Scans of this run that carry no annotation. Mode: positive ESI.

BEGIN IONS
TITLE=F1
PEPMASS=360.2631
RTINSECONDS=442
95.0541 3
149.0072 5
150.0113 2
162.0144 2
360.2638 100
END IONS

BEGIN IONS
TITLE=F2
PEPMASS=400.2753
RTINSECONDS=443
397.4199 4
398.2717 5
400.2753 100
END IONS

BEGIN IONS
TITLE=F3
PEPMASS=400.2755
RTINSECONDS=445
167.9702 6
397.3355 5
397.4182 4
398.2622 5
400.2757 100
END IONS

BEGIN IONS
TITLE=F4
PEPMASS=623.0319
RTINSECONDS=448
331.9434 11
393.9631 19
413.9706 13
415.9656 13
455.9827 16
475.9899 19
477.9856 37
540.0035 86
558.0150 29
623.0316 100
END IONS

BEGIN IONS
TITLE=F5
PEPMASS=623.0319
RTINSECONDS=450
331.9434 11
393.9627 20
413.9709 15
415.9663 12
455.9832 18
475.9890 21
477.9849 33
540.0039 90
558.0145 30
623.0312 100
END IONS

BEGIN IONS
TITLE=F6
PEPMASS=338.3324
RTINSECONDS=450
69.0370 7
81.0419 8
88.0441 7
95.0560 6
97.0699 8
100.0456 7
107.0572 6
256.2479 100
257.2533 13
338.3332 19
END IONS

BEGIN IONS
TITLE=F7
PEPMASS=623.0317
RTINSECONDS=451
331.9440 12
393.9635 20
413.9701 14
415.9669 12
455.9815 17
475.9905 21
477.9861 33
540.0034 88
558.0147 29
623.0319 100
END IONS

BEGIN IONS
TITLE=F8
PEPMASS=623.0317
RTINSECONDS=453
331.9439 11
393.9643 23
413.9701 14
415.9656 15
455.9825 19
475.9892 21
477.9847 32
540.0037 93
558.0146 28
623.0311 100
END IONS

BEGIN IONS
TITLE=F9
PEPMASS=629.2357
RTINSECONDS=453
167.9720 62
168.9740 7
169.9677 6
223.0456 5
355.0614 7
462.2443 100
463.2477 33
464.2420 8
626.4907 5
627.4969 18
END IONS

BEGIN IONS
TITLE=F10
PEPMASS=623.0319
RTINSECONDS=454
331.9453 12
393.9625 21
413.9719 14
415.9659 13
455.9826 17
475.9893 23
477.9865 34
540.0042 92
558.0139 29
623.0317 100
END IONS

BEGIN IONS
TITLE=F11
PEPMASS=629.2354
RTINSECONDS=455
167.9718 64
168.9722 8
169.9655 5
430.2156 7
462.2450 100
463.2506 31
464.2482 15
626.4792 5
627.4329 6
627.4966 20
END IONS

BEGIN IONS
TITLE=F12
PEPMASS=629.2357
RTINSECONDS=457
167.9716 73
169.9683 6
355.0610 7
356.0619 5
462.2446 100
463.2474 29
464.2451 12
626.4835 5
627.4549 5
627.5018 27
END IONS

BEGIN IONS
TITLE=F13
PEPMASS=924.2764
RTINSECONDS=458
284.9953 15
299.0515 30
355.0609 100
356.0616 36
357.0579 17
359.0206 36
371.0936 42
373.0827 17
429.0840 38
445.1156 22
END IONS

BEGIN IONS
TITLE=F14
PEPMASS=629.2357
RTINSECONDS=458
167.9727 56
169.9684 6
284.9975 6
299.0513 5
355.0621 8
462.2442 100
463.2457 26
464.2454 10
627.4370 6
627.4993 27
END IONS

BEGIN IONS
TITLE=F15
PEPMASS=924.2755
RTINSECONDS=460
284.9977 15
299.0508 24
355.0603 100
356.0629 33
357.0627 16
359.0203 36
371.0954 33
372.0955 15
429.0813 35
445.1114 15
END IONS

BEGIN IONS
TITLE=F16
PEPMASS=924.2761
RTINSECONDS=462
284.9991 18
299.0492 30
355.0614 100
356.0610 41
357.0569 21
359.0171 33
371.0952 46
429.0832 33
430.0840 22
445.1124 17
END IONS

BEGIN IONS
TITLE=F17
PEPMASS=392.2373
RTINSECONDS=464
167.9721 100
168.9741 11
169.9682 6
170.9722 2
335.1720 2
390.3070 2
392.2372 10
END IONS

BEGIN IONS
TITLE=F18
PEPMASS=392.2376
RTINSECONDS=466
134.0700 6
167.9723 100
168.9742 12
169.9692 7
225.0197 5
335.1740 4
390.2502 4
390.3014 4
392.2383 14
END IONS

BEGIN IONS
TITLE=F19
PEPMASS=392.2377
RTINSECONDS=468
167.9723 100
168.9756 13
169.9683 4
390.3063 3
392.2398 15
END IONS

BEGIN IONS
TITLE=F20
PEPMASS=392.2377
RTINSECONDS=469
134.0724 6
136.0010 4
167.9723 100
168.9754 11
169.9723 10
335.1699 6
392.2367 17
END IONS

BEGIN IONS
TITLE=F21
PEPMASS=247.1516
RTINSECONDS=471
83.0293 5
107.0313 11
124.0602 100
125.0625 4
148.0632 36
149.0646 4
165.0912 9
END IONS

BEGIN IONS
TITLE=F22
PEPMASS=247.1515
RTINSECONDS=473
83.0288 6
107.0315 6
124.0603 100
125.0640 4
148.0628 26
149.0629 3
165.0915 12
189.0939 2
END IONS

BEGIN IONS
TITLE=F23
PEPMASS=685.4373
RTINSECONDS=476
683.5189 1
685.4379 100
END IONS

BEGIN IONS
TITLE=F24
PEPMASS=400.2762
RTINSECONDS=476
398.2635 5
400.2760 100
END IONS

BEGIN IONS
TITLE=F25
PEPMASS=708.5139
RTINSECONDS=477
439.1944 16
495.2617 76
496.2650 27
551.3268 100
552.3324 28
607.3941 78
608.3902 29
609.3948 9
663.4543 64
664.4603 19
END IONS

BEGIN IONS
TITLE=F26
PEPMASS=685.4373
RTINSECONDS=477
685.4373 100
END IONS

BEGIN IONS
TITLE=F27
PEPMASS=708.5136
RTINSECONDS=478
439.2001 15
495.2625 100
496.2663 31
551.3270 91
552.3307 39
607.3907 88
608.3940 35
663.4540 67
664.4540 32
665.4599 12
END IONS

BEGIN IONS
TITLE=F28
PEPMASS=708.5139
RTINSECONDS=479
439.1982 22
495.2622 83
496.2674 35
551.3272 100
552.3334 44
607.3909 85
608.3940 39
663.4548 56
664.4590 26
665.4579 6
END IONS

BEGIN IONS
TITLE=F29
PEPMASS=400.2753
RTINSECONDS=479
399.2681 10
399.2979 9
400.2758 100
END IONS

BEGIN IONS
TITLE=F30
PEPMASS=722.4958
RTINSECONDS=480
495.2625 16
496.2679 7
551.3259 16
552.3278 5
607.3889 17
608.3964 7
663.4539 8
664.4595 5
685.4374 100
686.4409 30
END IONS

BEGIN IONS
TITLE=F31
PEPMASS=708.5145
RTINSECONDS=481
439.1981 23
495.2627 96
496.2685 32
551.3268 100
552.3306 43
607.3893 90
608.3929 43
663.4535 65
664.4541 35
665.4653 12
END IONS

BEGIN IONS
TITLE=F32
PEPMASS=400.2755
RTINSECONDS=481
399.2624 10
399.2995 10
400.2743 100
END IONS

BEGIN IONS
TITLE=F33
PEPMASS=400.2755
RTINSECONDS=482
399.3003 13
400.2763 100
END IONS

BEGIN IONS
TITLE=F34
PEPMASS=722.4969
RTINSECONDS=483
495.2599 12
496.2664 4
551.3259 16
552.3318 4
607.3895 16
608.3995 4
663.4526 8
664.4617 6
685.4355 100
686.4419 27
END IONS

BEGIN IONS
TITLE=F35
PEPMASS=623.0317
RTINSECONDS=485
393.9638 17
413.9692 14
415.9667 12
455.9839 20
475.9904 20
477.9854 33
540.0038 84
541.0026 11
558.0154 25
623.0314 100
END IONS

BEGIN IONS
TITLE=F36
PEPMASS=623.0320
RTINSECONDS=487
331.9430 11
393.9612 15
413.9714 14
415.9680 13
455.9826 16
475.9882 23
477.9851 33
540.0042 84
558.0142 32
623.0326 100
END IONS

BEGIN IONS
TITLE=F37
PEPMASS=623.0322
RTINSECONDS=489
331.9453 15
393.9629 18
413.9700 11
415.9681 12
455.9826 19
475.9878 20
477.9856 38
540.0037 92
558.0168 27
623.0311 100
END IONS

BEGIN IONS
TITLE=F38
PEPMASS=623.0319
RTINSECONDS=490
393.9623 24
413.9704 14
415.9688 13
455.9850 20
475.9876 22
477.9841 37
540.0034 92
541.0054 10
558.0137 26
623.0312 100
END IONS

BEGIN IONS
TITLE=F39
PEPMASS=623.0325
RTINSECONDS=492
331.9444 11
393.9643 21
413.9716 11
415.9677 13
455.9838 22
475.9927 19
477.9863 28
540.0042 100
558.0145 32
623.0321 86
END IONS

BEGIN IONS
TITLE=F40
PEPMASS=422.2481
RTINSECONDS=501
114.1001 64
115.1039 5
123.0137 10
163.0513 7
166.0992 7
167.9725 100
168.9762 15
169.9654 12
237.0962 6
420.2679 15
END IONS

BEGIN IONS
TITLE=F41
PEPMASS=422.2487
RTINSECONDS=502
86.0655 4
114.1001 35
167.9716 100
168.9735 9
169.9699 14
237.0916 4
293.1226 3
420.2675 16
422.2455 7
END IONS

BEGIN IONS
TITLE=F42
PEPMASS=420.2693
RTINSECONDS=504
114.1009 14
167.9718 100
168.9733 9
169.9678 8
237.0947 2
361.2186 2
363.1769 3
417.3873 2
418.3315 2
420.2719 19
END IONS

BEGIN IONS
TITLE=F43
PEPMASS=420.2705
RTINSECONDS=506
114.1008 28
167.9716 100
168.9763 6
169.9677 7
418.3583 5
420.2686 26
END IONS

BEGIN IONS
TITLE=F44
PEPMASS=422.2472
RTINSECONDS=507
114.0994 44
115.1054 6
138.1030 4
146.9551 6
160.1116 7
167.9716 100
168.9731 5
169.9682 12
420.2706 22
422.2458 10
END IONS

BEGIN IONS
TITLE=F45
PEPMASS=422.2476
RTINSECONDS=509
114.1008 40
115.1040 9
167.9725 100
168.9740 21
169.9709 5
223.0772 5
237.0943 6
419.3077 4
420.2653 12
422.2530 9
END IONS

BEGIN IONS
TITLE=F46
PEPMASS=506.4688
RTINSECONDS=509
123.0168 3
307.1050 3
434.3734 14
435.2668 3
435.3756 5
436.3749 3
437.1860 5
503.3577 4
504.4574 3
506.4699 100
END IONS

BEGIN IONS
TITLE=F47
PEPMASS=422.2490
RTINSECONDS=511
114.1005 35
115.1028 4
167.9722 100
168.9743 6
169.9688 6
184.1167 6
235.0733 4
237.0924 7
420.2690 18
422.2537 8
END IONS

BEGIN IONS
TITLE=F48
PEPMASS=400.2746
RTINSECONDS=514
166.0497 2
400.2768 100
END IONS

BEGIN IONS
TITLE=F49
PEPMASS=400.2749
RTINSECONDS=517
90.9456 3
400.2743 100
END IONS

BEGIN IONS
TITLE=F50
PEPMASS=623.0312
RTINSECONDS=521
331.9443 12
393.9642 22
413.9709 14
415.9663 17
455.9825 18
475.9883 23
477.9841 45
540.0044 95
558.0159 32
623.0316 100
END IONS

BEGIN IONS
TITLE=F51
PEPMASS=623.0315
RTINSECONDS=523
331.9448 10
393.9617 22
413.9705 13
415.9676 14
455.9809 18
475.9903 17
477.9860 25
540.0043 91
558.0148 24
623.0318 100
END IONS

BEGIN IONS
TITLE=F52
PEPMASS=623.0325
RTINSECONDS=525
331.9447 12
393.9659 24
413.9720 11
415.9663 13
455.9812 15
475.9907 16
477.9863 34
540.0037 100
558.0147 31
623.0322 100
END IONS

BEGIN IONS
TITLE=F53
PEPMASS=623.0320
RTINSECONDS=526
331.9403 10
393.9631 21
415.9675 10
455.9813 26
475.9910 24
477.9857 41
540.0037 98
541.0065 15
558.0150 34
623.0321 100
END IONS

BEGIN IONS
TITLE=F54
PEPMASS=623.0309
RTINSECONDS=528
393.9638 29
413.9709 14
415.9662 16
455.9833 16
475.9893 20
477.9835 43
540.0025 83
541.0061 12
558.0139 28
623.0314 100
END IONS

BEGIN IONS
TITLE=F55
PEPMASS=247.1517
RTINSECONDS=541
83.0293 2
107.0331 7
124.0607 100
125.0645 6
148.0632 12
165.0925 11
END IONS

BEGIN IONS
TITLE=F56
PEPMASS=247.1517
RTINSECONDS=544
107.0327 11
124.0606 100
125.0644 6
148.0629 18
165.0925 6
189.0942 2
END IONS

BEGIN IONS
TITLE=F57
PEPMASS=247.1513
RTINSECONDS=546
83.0281 5
107.0322 12
124.0610 100
125.0639 7
148.0628 24
165.0926 10
END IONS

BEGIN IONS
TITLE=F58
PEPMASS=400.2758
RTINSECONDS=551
90.9473 2
206.1008 2
398.2216 3
400.2758 100
END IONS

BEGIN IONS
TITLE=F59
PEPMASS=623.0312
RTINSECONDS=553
331.9437 13
393.9635 21
413.9695 11
415.9673 11
455.9815 17
475.9904 16
477.9861 31
540.0046 77
558.0164 31
623.0314 100
END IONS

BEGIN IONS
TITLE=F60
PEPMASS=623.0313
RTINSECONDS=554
331.9432 11
393.9624 20
413.9689 16
415.9680 12
455.9821 17
475.9907 22
477.9857 43
540.0035 90
558.0170 27
623.0318 100
END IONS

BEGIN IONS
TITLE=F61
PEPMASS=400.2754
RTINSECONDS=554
364.3122 4
398.2514 4
400.2751 100
END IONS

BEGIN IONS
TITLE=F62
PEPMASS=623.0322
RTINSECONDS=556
331.9438 14
393.9647 23
413.9697 15
415.9671 14
455.9834 19
475.9889 20
477.9848 35
540.0038 94
558.0162 30
623.0321 100
END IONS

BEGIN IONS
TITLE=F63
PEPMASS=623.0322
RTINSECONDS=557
331.9444 11
393.9633 19
413.9708 14
415.9649 11
455.9825 18
475.9889 21
477.9845 37
540.0041 92
558.0151 26
623.0319 100
END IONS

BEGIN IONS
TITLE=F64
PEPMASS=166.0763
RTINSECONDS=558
79.0192 5
83.0282 11
106.0368 4
107.0324 8
108.0189 5
124.0605 100
125.0590 10
148.0620 6
149.0086 5
END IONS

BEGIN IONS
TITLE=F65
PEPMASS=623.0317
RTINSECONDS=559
331.9448 13
393.9641 23
413.9712 12
415.9668 12
455.9827 18
475.9900 20
477.9854 35
540.0041 92
558.0156 29
623.0312 100
END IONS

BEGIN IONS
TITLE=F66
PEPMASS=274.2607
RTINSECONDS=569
70.0311 5
88.0456 6
106.0566 6
214.0993 6
228.2139 6
230.1221 7
254.2311 15
256.2515 13
257.2491 5
274.2606 100
END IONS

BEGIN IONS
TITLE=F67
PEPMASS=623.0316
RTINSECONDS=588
331.9439 11
393.9632 21
413.9707 13
415.9668 12
455.9834 17
475.9893 21
477.9855 35
540.0040 88
558.0144 32
623.0316 100
END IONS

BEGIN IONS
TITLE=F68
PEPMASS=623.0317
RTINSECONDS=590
331.9435 10
393.9634 20
413.9701 11
415.9663 11
455.9828 18
475.9898 19
477.9856 34
540.0038 86
558.0153 27
623.0317 100
END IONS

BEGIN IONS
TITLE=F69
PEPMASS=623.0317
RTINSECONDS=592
331.9443 12
393.9632 22
413.9706 14
415.9661 14
455.9835 18
475.9899 22
477.9851 36
540.0040 94
558.0154 32
623.0317 100
END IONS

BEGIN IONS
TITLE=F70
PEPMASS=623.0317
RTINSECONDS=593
331.9438 10
393.9641 21
413.9712 13
415.9667 13
455.9825 17
475.9897 19
477.9852 34
540.0038 89
558.0148 28
623.0319 100
END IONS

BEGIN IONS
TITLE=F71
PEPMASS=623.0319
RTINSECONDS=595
331.9439 10
393.9635 23
413.9701 12
415.9655 12
455.9827 19
475.9894 21
477.9854 36
540.0038 89
558.0154 30
623.0317 100
END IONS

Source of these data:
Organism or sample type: Moorena bouillonii
Acquired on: impact HD
Study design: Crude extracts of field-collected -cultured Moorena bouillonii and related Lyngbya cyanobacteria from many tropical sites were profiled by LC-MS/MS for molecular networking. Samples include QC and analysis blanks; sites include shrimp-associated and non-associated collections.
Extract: dichloromethane-methanol (2:1)
Material: cyanobacterial biomass
Latitude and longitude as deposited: 13.44 N, 144.64 E
Shrimp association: nonshrimp
Setting: Guam
Data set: Moorena bouillonii extracts
